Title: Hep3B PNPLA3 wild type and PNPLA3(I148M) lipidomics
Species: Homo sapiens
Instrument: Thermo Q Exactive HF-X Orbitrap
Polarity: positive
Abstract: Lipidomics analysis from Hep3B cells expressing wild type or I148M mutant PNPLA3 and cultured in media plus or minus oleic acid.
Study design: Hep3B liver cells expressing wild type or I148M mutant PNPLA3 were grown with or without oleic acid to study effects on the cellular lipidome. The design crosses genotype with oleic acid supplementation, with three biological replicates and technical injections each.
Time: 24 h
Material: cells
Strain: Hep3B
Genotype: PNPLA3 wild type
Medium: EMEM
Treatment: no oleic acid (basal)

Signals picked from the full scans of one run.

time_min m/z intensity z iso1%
16.38 919.879 6.6e5 1 64
16.38 794.641 6.2e5 - -
16.38 1177.830 5.8e5 1 86
16.41 367.321 5.6e6 1 27
16.41 1294.112 3.8e6 1 80
16.41 806.943 5.9e5 - -
16.41 820.509 5.8e5 - -
16.41 650.641 5.5e5 - -
16.42 1153.829 6.4e6 1 70
16.42 687.533 4.3e6 1 34
16.42 1158.785 3.9e6 1 63
16.42 631.565 3.8e6 1 44
16.42 1118.792 2.0e6 1 69
16.42 632.634 2.0e6 1 50
16.42 1320.127 1.7e6 1 88
16.42 868.678 1.6e6 - -
16.42 693.614 7.3e5 - -
16.42 649.578 7.0e5 - -
16.44 832.621 1.3e6 1 57
16.44 847.625 8.8e5 - -
16.46 1268.096 3.9e6 1 92
16.46 648.628 2.8e6 - -
16.46 902.817 2.2e6 - -
16.46 876.801 1.9e6 - -
16.46 630.618 1.8e6 1 57
16.46 670.608 8.6e5 1 58
16.46 848.770 7.6e5 1 71
16.47 820.662 2.3e6 1 55
16.48 616.603 7.2e6 1 52
16.48 1216.065 7.1e6 1 79
16.48 313.273 7.0e6 1 22
16.48 635.501 4.7e6 1 40
16.48 780.671 4.0e6 1 47
16.48 656.595 3.1e6 - -
16.48 1211.110 1.8e6 1 85
16.48 618.617 1.8e6 1 51
16.48 965.863 8.1e5 1 66
16.48 1253.135 8.0e5 1 81
16.48 1232.037 7.2e5 1 71
16.48 678.650 6.8e5 - -
16.50 339.289 6.8e6 1 20
16.50 1242.081 6.6e6 1 87
16.50 605.550 6.3e6 1 43
16.50 790.687 4.6e6 1 28
16.50 830.707 3.3e6 1 40
16.50 1237.126 2.0e6 1 78
16.50 854.708 1.2e6 1 48
16.50 1263.141 7.5e5 1 101
16.50 723.510 7.4e5 1 50
16.50 1258.057 7.1e5 1 73
16.50 668.655 6.9e5 - -
16.50 678.602 5.7e5 - -
16.50 597.545 5.6e5 - -
16.51 661.517 4.6e6 1 38
16.51 1293.876 5.6e5 1 94
16.58 826.631 9.2e5 1 42
16.58 692.618 6.9e5 - -
16.58 697.574 5.9e5 - -
16.61 758.606 1.2e6 1 44
16.61 602.585 7.0e5 - -
16.62 580.603 4.2e6 1 41
16.64 850.630 9.4e5 1 64
16.64 684.651 9.0e5 - -
16.64 622.613 6.7e5 1 40
16.64 744.697 5.6e5 1 58
16.65 1296.251 1.8e6 1 93
16.67 1318.233 5.5e6 1 98
16.67 974.750 4.5e6 1 64
16.67 686.585 4.3e6 1 42
16.67 612.608 2.8e6 1 49
16.67 264.268 1.1e6 - -
16.67 706.682 9.0e5 - -
16.67 676.671 7.6e5 1 44
16.67 707.702 7.0e5 1 55
16.67 654.642 6.9e5 1 39
16.67 654.611 6.3e5 1 60
16.67 610.614 5.9e5 - -
16.68 996.731 7.1e5 1 49
16.68 826.668 5.9e5 - -
16.70 902.818 3.7e6 1 65
16.70 876.801 3.1e6 1 66
16.70 850.785 1.4e6 1 60
16.70 848.771 1.3e6 - -
16.70 874.787 1.0e6 1 65
16.70 907.773 6.5e5 - -
16.71 856.678 7.4e5 - -
16.73 1011.917 2.5e6 1 75
16.73 808.621 2.2e6 1 49
16.73 838.631 1.8e6 1 57
16.73 989.862 1.6e6 1 81
16.73 1026.948 6.8e5 - -
16.73 1025.934 6.2e5 - -
16.74 947.911 3.6e6 1 66
16.74 829.697 1.9e6 1 30
16.74 810.683 1.4e6 1 42
16.74 851.674 1.1e6 - -
16.76 823.667 3.0e6 1 51
16.77 1028.916 9.2e5 - -
16.77 727.563 8.2e5 - -
16.77 760.621 7.7e5 1 41
16.80 838.712 3.2e6 1 52
16.80 860.694 1.0e6 1 51
16.80 820.703 8.3e5 1 70
16.82 628.600 1.9e6 1 51
16.82 804.693 1.7e6 - -
16.82 650.657 1.3e6 1 48
16.82 634.613 6.2e5 1 31
16.83 666.652 6.1e6 1 42
16.83 660.569 2.1e6 1 47
16.83 1266.202 2.0e6 1 81
16.83 586.592 1.3e6 1 49
16.83 680.666 5.5e5 - -
16.85 696.626 7.2e5 1 39
16.85 697.661 6.6e5 1 47
16.85 264.268 6.1e5 - -
16.85 714.689 5.7e5 1 63
16.86 674.645 9.2e5 1 53
16.86 656.634 6.5e5 1 53
16.89 892.680 7.6e5 - -
16.91 1054.297 3.4e6 1 95
16.91 1082.309 6.1e5 1 71
16.94 828.648 1.9e6 1 58
16.94 636.629 1.4e6 - -
16.95 800.650 7.2e5 - -
16.95 662.644 6.9e5 - -
16.98 751.564 7.6e5 1 61
16.98 768.671 7.0e5 1 59
16.98 773.621 6.7e5 1 65
17.00 698.609 7.8e5 - -
17.00 703.568 6.6e5 1 59
17.01 876.647 3.5e6 1 56
17.03 614.622 9.8e5 - -
17.03 1624.388 6.7e5 1 124
17.05 1460.318 5.7e5 1 104
17.06 612.608 1.9e6 1 50
17.06 654.638 1.3e6 1 47
17.06 684.612 1.3e6 - -
17.06 1296.250 1.0e6 1 95
17.06 722.610 7.7e5 - -
17.06 780.626 7.5e5 1 49
17.06 773.654 6.8e5 - -
17.08 1318.233 3.4e6 1 109
17.08 686.585 2.7e6 1 52
17.08 706.681 7.4e5 1 51
17.08 262.253 7.2e5 - -
17.08 649.657 5.5e5 - -
17.09 876.685 1.4e6 1 56
17.09 383.331 7.6e5 - -
17.14 701.548 6.2e5 - -
17.16 729.660 2.5e6 - -
17.19 662.645 2.7e6 1 54
17.19 684.626 2.4e6 - -
17.19 644.634 2.0e6 1 52
17.19 727.563 1.5e6 1 53
17.19 624.629 1.4e6 1 50
17.19 747.663 8.1e5 - -
17.19 706.682 7.3e5 1 36
17.21 646.611 7.0e5 1 40
17.22 863.699 7.4e5 1 68
17.24 844.679 6.2e6 1 56
17.24 874.624 8.9e5 1 69
17.25 870.694 5.5e6 - -
17.25 776.653 2.0e6 1 54
17.25 650.642 1.2e6 1 42
17.29 878.659 1.2e6 1 68
17.30 984.904 4.6e6 1 88
17.30 1011.917 4.1e6 1 75
17.30 989.861 3.0e6 1 73
17.30 871.697 2.9e6 1 35
17.30 1026.945 1.1e6 1 46
17.30 1025.931 8.2e5 - -
17.31 947.911 5.3e6 1 74
17.31 698.608 1.2e6 - -
17.31 384.325 8.6e5 - -
17.31 821.708 6.9e5 1 46
17.31 973.659 6.3e5 1 54
17.31 214.359 6.0e5 - -
17.33 802.631 3.0e6 1 51
17.33 703.567 1.5e6 1 56
17.33 920.709 1.2e6 1 64
17.33 701.548 1.2e6 - -
17.33 808.933 1.1e6 - -
17.33 822.550 1.1e6 - -
17.33 696.593 8.6e5 1 67
17.33 809.923 6.5e5 - -
17.34 369.351 2.5e6 1 32
17.34 802.686 1.6e6 - -
17.34 815.790 1.5e6 1 54
17.34 815.771 1.5e6 1 38
17.34 668.655 1.0e6 1 40
17.34 905.670 9.7e5 1 52
17.34 797.690 7.5e5 1 60
17.34 918.692 6.1e5 1 65
17.34 866.660 5.5e5 - -
17.36 852.684 3.9e6 1 44
17.36 1164.833 1.3e6 1 85
17.36 725.616 1.1e6 - -
17.36 803.673 7.3e5 - -
17.39 680.666 3.3e6 - -
17.39 878.699 7.8e5 1 43
